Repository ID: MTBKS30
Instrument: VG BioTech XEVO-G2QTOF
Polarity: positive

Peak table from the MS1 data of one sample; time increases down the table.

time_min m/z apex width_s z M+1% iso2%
3.55 113.964 1.8e2 3 - - -
3.55 397.128 1.2e2 3 - - -
3.55 130.048 1.2e2 8 - - -
3.56 534.199 1.3e2 9 - - -
3.57 175.147 3.4e2 9 - - -
3.57 186.957 2.1e2 9 - - -
3.57 173.131 2.0e2 11 - - -
3.57 130.961 1.4e2 4 - - -
3.57 425.155 1.9e2 1 - - -
3.57 154.988 1.7e2 9 - - -
3.57 167.107 1.5e2 4 - - -
3.58 164.042 3.0e2 2 - - -
3.58 421.140 2.6e2 4 - - -
3.58 803.216 2.6e2 4 - - -
3.58 627.156 2.5e2 4 - - -
3.58 183.101 2.4e2 10 - - -
3.58 167.103 2.2e2 2 - - -
3.58 143.039 1.9e2 3 - - -
3.58 571.187 3.2e2 7 - - -
3.58 169.979 2.5e2 4 - - -
3.58 207.063 1.8e2 3 - - -
3.58 400.216 1.8e2 2 - - -
3.58 145.049 1.5e2 4 - - -
3.58 563.686 1.4e2 4 - - -
3.58 421.155 1.3e2 2 - - -
3.59 265.107 2.4e2 2 - - -
3.59 186.952 1.8e2 3 - - -
3.60 345.131 3.9e2 4 - - -
3.60 130.969 1.9e2 3 - - -
3.60 425.164 1.7e2 2 - - -
3.60 406.184 1.2e2 3 - - -
3.60 113.960 1.2e2 5 - - -
3.60 368.174 2.2e2 2 - - -
3.60 149.929 1.2e2 8 - - -
3.61 319.114 2.4e2 3 - - -
3.61 130.004 2.0e2 2 - - -
3.61 147.116 1.7e2 2 - - -
3.61 191.139 1.4e2 2 - - -
3.61 205.088 3.0e2 3 - - -
3.61 781.230 1.8e2 2 - - -
3.61 141.955 1.5e2 8 - - -
3.61 627.147 1.4e2 4 - - -
3.61 159.960 1.1e2 5 - - -
3.62 225.150 3.4e2 4 - - -
3.62 401.165 2.9e2 5 - - -
3.62 147.930 1.2e2 3 - - -
3.62 803.206 2.4e2 4 - - -
3.62 184.983 1.2e2 7 - - -
3.63 129.017 1.5e2 8 - - -
3.64 169.975 2.1e2 5 - - -
3.64 571.180 1.7e2 5 - - -
3.64 493.586 1.3e2 3 - - -
3.66 391.076 3.5e2 3 - - -
3.66 449.111 3.4e2 3 - - -
3.66 202.948 1.4e2 5 - - -
3.67 171.992 2.0e2 4 - - -
3.67 199.032 1.2e2 5 - - -
3.67 391.088 2.4e2 1 - - -
3.67 233.090 1.7e2 6 - - -
3.68 369.122 3.5e2 3 - - -
3.68 207.143 2.4e2 1 - - -
3.68 443.300 1.8e2 2 - - -
3.68 190.959 1.2e2 5 - - -
3.69 207.132 1.9e2 2 - - -
3.69 636.248 2.0e2 3 - - -
3.69 219.153 1.8e2 4 - - -
3.69 624.290 1.6e2 3 - - -
3.70 434.204 2.0e2 4 - - -
3.70 694.213 1.6e2 3 - - -
3.71 130.008 2.9e2 22 - - -
3.71 141.091 1.4e2 12 - - -
3.71 319.041 1.4e2 3 - - -
3.71 144.080 1.3e2 5 - - -
3.71 169.970 1.2e2 5 - - -
3.71 225.113 1.2e2 3 - - -
3.71 181.120 1.3e2 3 - - -
3.71 167.106 1.2e2 6 - - -
3.71 935.228 1.2e2 2 - - -
3.72 387.204 2.3e2 2 - - -
3.72 375.156 2.1e2 3 - - -
3.72 373.072 1.6e2 6 - - -
3.72 534.671 1.2e2 4 - - -
3.73 526.609 1.3e2 6 - - -
3.74 391.080 4.1e2 3 - - -
3.74 919.237 3.6e2 3 1 38 -
3.74 625.165 1.8e2 2 - - -
3.74 934.289 1.5e2 5 - - -
3.74 443.225 1.5e2 3 - - -
3.74 373.062 2.0e2 5 - - -
3.74 235.173 1.4e2 4 - - -
3.76 111.020 3.3e2 8 - - -
3.77 107.086 1.7e2 5 - - -
3.78 189.124 3.9e2 8 - - -
3.78 433.148 3.9e2 3 - - -
3.78 157.998 3.0e2 6 - - -
3.78 549.168 2.9e2 7 - - -
3.78 226.179 2.4e2 5 - - -
3.78 153.127 1.6e2 4 - - -
3.81 165.053 3.9e2 3 - - -
3.81 572.280 1.9e2 4 - - -
3.81 164.071 1.7e2 4 - - -
3.81 183.096 1.7e2 7 - - -
3.81 191.141 1.4e2 7 - - -
3.82 377.056 3.6e2 5 1 25 -
3.82 917.222 2.3e2 3 - - -
3.82 371.201 2.7e2 4 1 35 -
3.82 563.180 1.2e2 6 - - -
3.82 678.231 1.2e2 3 - - -
3.84 917.250 3.7e2 2 - - -
3.84 227.119 1.9e2 3 - - -
3.84 623.259 1.7e2 6 - - -
3.84 511.191 1.4e2 3 - - -
3.84 171.144 1.2e2 3 - - -
3.84 650.234 4.1e2 5 - - -
3.84 129.018 2.3e2 2 - - -
3.84 283.060 2.3e2 2 - - -
3.84 446.176 1.4e2 4 - - -
3.85 933.275 2.2e2 3 - - -
3.85 325.068 2.0e2 3 - - -
3.85 645.198 1.7e2 3 - - -
3.85 199.990 1.2e2 2 - - -
3.86 147.930 1.3e2 3 - - -
3.86 130.009 2.5e2 4 - - -
3.86 155.106 1.6e2 2 - - -
3.86 141.961 1.5e2 6 - - -
3.86 181.124 1.2e2 8 - - -
3.87 387.203 3.5e2 2 - - -
3.87 645.175 1.4e2 2 - - -
3.88 189.129 3.6e2 6 - - -
3.88 486.237 1.6e2 6 - - -
3.88 425.158 4.1e2 7 - - -
3.88 181.117 1.9e2 5 - - -
3.88 535.130 1.9e2 2 - - -
3.89 169.977 2.8e2 21 - - -
3.90 226.158 2.3e2 5 - - -
3.90 449.118 2.2e2 3 - - -
3.90 112.022 1.3e2 5 - - -
3.90 563.167 1.3e2 5 - - -
3.90 202.950 1.2e2 3 - - -
3.91 535.152 3.4e2 4 1 39 -
3.91 369.195 1.6e2 5 - - -
3.91 624.275 1.6e2 5 - - -
3.91 123.081 1.5e2 3 - - -
3.91 164.071 1.3e2 7 - - -
3.92 130.050 1.4e2 6 - - -
3.95 130.006 3.1e2 4 - - -
3.95 137.093 2.1e2 5 - - -
3.95 184.984 1.4e2 8 - - -
3.96 223.132 2.7e2 6 - - -
3.96 139.112 1.2e2 4 - - -
3.96 171.993 1.1e2 6 - - -
3.97 163.133 4.1e2 2 - - -
3.97 128.950 2.6e2 14 - - -
3.97 489.182 1.9e2 4 - - -
3.97 137.098 1.5e2 4 - - -
3.97 835.289 1.3e2 3 - - -
3.98 370.247 2.5e2 4 - - -
3.98 489.163 1.6e2 2 - - -
3.98 371.209 4.0e2 1 - - -
3.98 465.114 2.6e2 2 - - -
3.98 633.208 2.1e2 2 - - -
3.98 148.061 1.9e2 5 - - -
3.99 163.041 3.5e2 4 - - -
3.99 834.284 2.1e2 2 - - -
3.99 837.267 1.4e2 3 - - -
3.99 235.167 1.2e2 4 - - -
3.99 206.080 2.2e2 4 - - -
3.99 544.164 2.1e2 1 - - -
3.99 171.990 1.6e2 4 - - -
3.99 571.182 1.6e2 8 - - -
3.99 205.127 1.3e2 1 - - -
3.99 90.503 1.2e2 4 - - -
3.99 111.019 3.4e2 11 - - -
3.99 341.070 1.3e2 2 - - -
3.99 650.230 1.3e2 2 - - -
4.00 112.016 3.2e2 1 - - -
4.00 489.174 2.8e2 2 - - -
4.00 227.161 2.3e2 2 - - -
4.00 143.036 2.3e2 2 - - -
4.00 535.139 2.0e2 3 - - -
4.00 205.086 1.2e2 2 - - -
4.00 135.082 1.9e2 3 - - -
4.00 308.089 1.3e2 2 - - -
4.00 563.181 1.2e2 3 - - -
4.00 344.078 1.8e2 1 - - -
4.00 348.197 1.3e2 3 - - -
4.00 225.150 1.3e2 2 - - -
4.00 339.151 1.3e2 3 - - -
4.01 533.270 1.8e2 2 - - -
4.01 345.147 1.8e2 1 - - -
4.01 112.020 1.6e2 2 - - -
4.01 648.221 1.3e2 2 - - -
4.01 677.291 1.2e2 2 - - -
4.01 371.203 3.8e2 1 - - -
4.01 837.296 3.0e2 1 - - -
4.01 210.155 2.3e2 2 - - -
4.01 425.162 1.7e2 2 - - -
4.01 129.020 1.5e2 9 - - -
4.01 153.125 1.4e2 5 - - -
4.02 343.078 3.5e2 3 - - -
4.02 251.173 1.8e2 4 - - -
4.02 857.339 1.6e2 2 - - -
4.02 161.130 1.3e2 2 - - -
4.02 199.989 1.3e2 7 - - -
4.02 533.257 3.3e2 4 - - -
4.03 777.258 3.1e2 2 - - -
4.03 572.275 2.7e2 2 - - -
4.03 733.914 1.4e2 2 - - -
4.03 417.152 1.4e2 2 - - -
4.03 147.115 1.2e2 8 - - -
4.03 164.042 1.2e2 2 - - -
4.03 181.119 1.9e2 3 - - -
4.03 154.989 1.9e2 12 - - -
4.03 778.244 1.6e2 4 - - -
4.03 171.993 1.6e2 10 - - -
4.03 113.963 1.6e2 7 - - -
4.03 141.960 1.5e2 5 - - -
4.03 143.041 1.5e2 10 - - -
4.04 128.951 2.9e2 3 - - -
4.04 449.116 1.5e2 2 - - -
4.04 734.530 1.2e2 2 - - -
4.04 186.954 3.4e2 2 - - -
4.04 778.265 2.0e2 2 - - -
4.04 202.949 1.8e2 11 - - -
4.04 143.036 1.7e2 9 - - -
4.04 167.104 1.6e2 8 - - -
4.04 130.048 1.5e2 2 - - -
4.04 837.287 1.4e2 2 - - -
4.04 129.016 1.4e2 4 - - -
4.04 582.138 1.3e2 2 - - -
4.05 777.248 2.8e2 4 - - -
4.05 572.260 2.4e2 4 - - -
4.05 182.988 1.9e2 5 - - -
4.06 147.928 1.7e2 5 - - -
4.06 573.273 1.7e2 3 - - -
4.06 151.033 1.3e2 7 - - -
4.11 211.168 4.0e2 4 - - -
4.11 578.319 1.9e2 4 - - -
4.11 225.149 1.5e2 4 - - -
4.11 195.136 1.3e2 8 - - -
4.13 447.095 3.9e2 4 - - -
4.13 137.093 2.2e2 5 - - -
4.13 224.164 2.2e2 5 - - -
4.13 181.121 2.2e2 8 - - -
4.13 467.122 1.3e2 3 - - -
4.13 951.134 1.3e2 3 - - -
4.13 130.050 1.2e2 14 - - -
4.14 447.087 3.1e2 8 - - -
4.14 274.146 2.0e2 4 - - -
4.14 666.210 1.8e2 4 - - -
4.15 193.156 2.1e2 4 - - -
4.15 292.158 1.7e2 4 - - -
4.17 175.152 2.2e2 4 - - -
4.18 643.162 3.4e2 3 - - -
4.18 402.145 1.3e2 2 - - -
4.19 163.038 3.1e2 13 - - -
4.19 221.157 1.2e2 4 - - -
4.19 315.137 3.4e2 2 - - -
4.19 822.294 2.5e2 4 - - -
4.19 224.162 2.4e2 5 - - -
4.19 129.016 1.2e2 3 - - -
4.20 836.286 2.4e2 4 - - -
4.20 288.058 2.3e2 2 - - -
4.21 613.201 3.0e2 3 - - -
4.21 141.958 1.6e2 4 - - -
4.21 835.266 3.0e2 4 - - -
4.22 233.117 2.2e2 5 - - -
4.22 182.988 2.0e2 4 - - -
4.25 705.237 3.9e2 3 - - -
4.25 355.108 1.3e2 4 - - -
4.25 205.123 1.3e2 6 - - -
4.25 435.162 1.2e2 4 - - -
4.25 625.179 2.4e2 2 - - -
4.26 207.137 2.5e2 8 - - -
4.26 143.040 2.2e2 7 - - -
4.26 304.050 1.7e2 5 - - -
4.26 190.958 1.6e2 13 - - -
4.26 109.101 1.6e2 7 - - -
4.26 852.306 1.6e2 6 - - -
4.26 154.989 1.3e2 5 - - -
4.27 181.124 1.5e2 6 - - -
4.27 852.274 1.4e2 6 - - -
4.27 188.958 1.2e2 13 - - -
4.28 853.285 1.6e2 6 - - -
4.29 151.111 3.8e2 2 - - -
4.29 186.956 2.0e2 8 - - -
4.29 197.116 2.8e2 7 - - -
4.29 1173.376 1.8e2 3 - - -
4.30 387.200 2.8e2 2 - - -
4.30 501.213 2.3e2 6 - - -
4.30 763.152 1.3e2 4 - - -
4.32 837.286 2.0e2 2 - - -
4.32 341.137 1.8e2 6 - - -
4.32 149.931 1.6e2 8 - - -
4.32 130.009 2.4e2 12 - - -
4.33 401.160 2.1e2 3 - - -
4.33 484.215 1.7e2 5 - - -
4.34 237.148 1.9e2 5 - - -
4.34 171.147 1.2e2 4 - - -
4.34 135.078 1.2e2 5 - - -
4.35 153.125 1.6e2 9 - - -
4.38 130.965 3.3e2 7 - - -
4.38 141.091 2.5e2 11 - - -
4.38 410.158 1.8e2 7 - - -
4.38 225.593 1.6e2 7 - - -
4.38 148.059 1.4e2 9 - - -
4.38 424.121 1.3e2 5 - - -
4.38 199.986 1.2e2 5 - - -
4.38 155.105 1.2e2 5 - - -
4.38 225.144 1.2e2 5 - - -
4.39 563.192 3.5e2 7 - - -
4.39 112.020 1.6e2 7 - - -
4.39 149.135 1.5e2 4 - - -
4.39 643.170 1.5e2 7 - - -
4.39 517.348 1.5e2 5 - - -
4.39 147.114 1.1e2 6 - - -
4.40 448.219 2.7e2 2 - - -
4.40 251.129 2.2e2 8 - - -
4.41 251.125 3.4e2 6 - - -
4.42 650.200 2.9e2 4 - - -
4.42 563.216 1.3e2 2 - - -
4.43 375.238 3.5e2 5 - - -
4.43 580.193 2.1e2 4 - - -
4.43 90.507 1.5e2 5 - - -
4.43 579.208 1.3e2 3 - - -
4.43 210.156 4.0e2 8 - - -
4.43 287.059 3.1e2 2 - - -
4.43 141.088 2.5e2 8 - - -
4.43 186.959 2.2e2 8 - - -
4.44 233.117 1.8e2 5 - - -
4.44 151.112 1.6e2 4 - - -
4.45 499.197 2.5e2 2 - - -
4.45 181.121 1.5e2 10 - - -
4.45 163.149 1.4e2 3 - - -
4.45 223.990 1.2e2 5 - - -
4.45 143.036 1.2e2 9 - - -
4.46 606.258 1.9e2 6 - - -
4.46 143.040 1.5e2 3 - - -
4.46 153.128 1.4e2 3 - - -
4.47 565.210 2.6e2 5 - - -
4.47 112.017 2.4e2 8 - - -
4.47 211.134 1.7e2 3 - - -
4.47 165.127 1.6e2 4 - - -
4.47 186.952 1.3e2 7 - - -
4.48 627.176 2.4e2 5 - - -
4.49 586.242 2.2e2 5 - - -
4.50 273.078 1.6e2 3 - - -
4.53 836.305 2.9e2 6 1 57 42
4.53 153.125 1.4e2 6 - - -
4.54 163.147 3.0e2 3 - - -
4.54 1018.422 2.9e2 5 - - -
4.54 173.131 2.5e2 6 - - -
4.54 121.101 2.0e2 7 - - -
4.54 450.115 1.5e2 6 - - -
4.54 660.241 1.5e2 6 - - -
4.54 207.137 1.3e2 6 - - -
4.56 135.080 2.9e2 6 - - -
4.56 193.155 2.8e2 6 - - -
4.56 417.272 2.1e2 6 - - -
4.56 757.201 1.4e2 4 - - -
4.56 188.959 1.4e2 7 - - -
4.57 301.066 2.0e2 3 - - -
4.57 303.050 1.7e2 5 - - -
4.57 90.505 1.5e2 3 - - -
4.57 141.090 1.2e2 8 - - -
4.58 253.144 4.1e2 5 - - -
4.58 287.049 2.3e2 3 - - -
4.58 224.164 2.2e2 4 - - -
4.58 836.262 1.4e2 3 - - -
4.59 650.227 2.4e2 8 - - -
4.59 171.993 1.9e2 2 - - -
4.59 130.008 3.4e2 6 - - -
4.60 102.013 1.9e2 8 - - -
4.60 169.978 3.0e2 15 - - -
4.60 184.984 2.1e2 2 - - -
4.60 287.058 2.0e2 3 - - -
4.61 608.290 3.1e2 3 - - -
4.61 128.947 2.1e2 2 - - -
4.61 129.016 1.1e2 2 - - -
4.62 211.136 2.1e2 4 - - -
4.62 211.130 2.1e2 1 - - -
4.63 130.051 1.4e2 1 - - -
4.63 155.106 1.4e2 2 - - -
4.63 186.957 2.4e2 1 - - -
4.63 423.101 2.2e2 3 - - -
4.63 236.141 2.2e2 3 - - -
4.63 253.148 1.9e2 1 - - -
4.63 835.266 1.9e2 1 - - -
4.63 235.171 1.3e2 3 - - -
4.63 199.987 1.3e2 4 - - -
4.63 130.967 3.0e2 8 - - -
4.63 195.135 2.1e2 1 - - -
4.63 143.039 1.9e2 4 - - -
4.63 778.260 1.8e2 4 - - -
4.63 171.990 1.7e2 5 - - -
4.63 629.149 1.6e2 4 - - -
4.63 202.951 1.5e2 1 - - -
4.64 650.216 2.4e2 6 - - -
4.64 243.083 1.7e2 4 - - -
4.64 139.988 1.3e2 1 - - -
